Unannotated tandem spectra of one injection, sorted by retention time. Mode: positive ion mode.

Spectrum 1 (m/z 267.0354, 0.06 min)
       MZ  Relative
   61.012        38
   73.047       924
   75.027        26
   91.058       999
  192.983        25
  211.028        42
  219.873        76
  225.044        70
  227.022       114
  229.001       415
  240.947        41
  247.012        55
  248.990        58
  251.005        85
  251.976        23
  252.983       261
  265.020       182
  267.036       197

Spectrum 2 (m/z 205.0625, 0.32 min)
       MZ  Relative
   55.019       620
  105.010        15
  111.021        81
  121.041        15
  133.041        41
  149.036        74
  159.057        60
  187.052       587
  205.062       999

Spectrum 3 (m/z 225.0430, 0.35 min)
       MZ  Relative
   57.345        35
   65.905        40
   80.856        33
   88.344        31
  114.786        36
  151.655        32
  221.216       116
  225.043       999

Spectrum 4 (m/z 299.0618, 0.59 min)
       MZ  Relative
   73.048        42
   91.058        53
  281.051        74
  283.031       147
  299.062       999

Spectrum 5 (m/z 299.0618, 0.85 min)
       MZ  Relative
   84.081        43
   91.057        59
   99.898        51
  140.111        48
  163.200        51
  223.744        57
  268.061        55
  283.031       225
  285.027        73
  299.062       999

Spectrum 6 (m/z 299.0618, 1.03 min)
       MZ  Relative
  139.877        47
  219.872       134
  281.053        48
  283.031       151
  285.028        79
  299.062       999

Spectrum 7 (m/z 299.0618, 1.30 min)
       MZ  Relative
   51.071        37
   57.040        35
   91.058        47
  121.889        37
  219.853        64
  219.877        81
  221.772        39
  266.998        72
  283.030       166
  285.028        58
  299.062       999

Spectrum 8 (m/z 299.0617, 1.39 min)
       MZ  Relative
   57.996        68
   73.047        82
   91.058        52
   92.995        46
  219.865       183
  266.998        63
  281.051        93
  283.030       214
  299.061       999

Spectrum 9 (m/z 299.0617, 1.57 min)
       MZ  Relative
   73.047        45
  164.210        39
  196.962        41
  219.877        99
  265.021        41
  266.999        72
  281.051        66
  283.030       188
  299.061       999

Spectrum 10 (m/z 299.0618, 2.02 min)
       MZ  Relative
   52.223        59
   70.502        54
   80.400        72
   82.484        59
  224.313        98
  283.030       215
  299.062       999

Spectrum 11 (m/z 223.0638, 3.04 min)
       MZ  Relative
   50.020       172
   91.058       220
  112.879       202
  176.979       160
  187.051       216
  205.061       425
  209.012       324
  218.160       999
  223.063       492

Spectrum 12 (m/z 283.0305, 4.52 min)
       MZ  Relative
   66.896        79
  197.108        86
  266.998       136
  268.978       999
  269.240        87

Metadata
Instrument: Q Exactive HF
Run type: blank
Project: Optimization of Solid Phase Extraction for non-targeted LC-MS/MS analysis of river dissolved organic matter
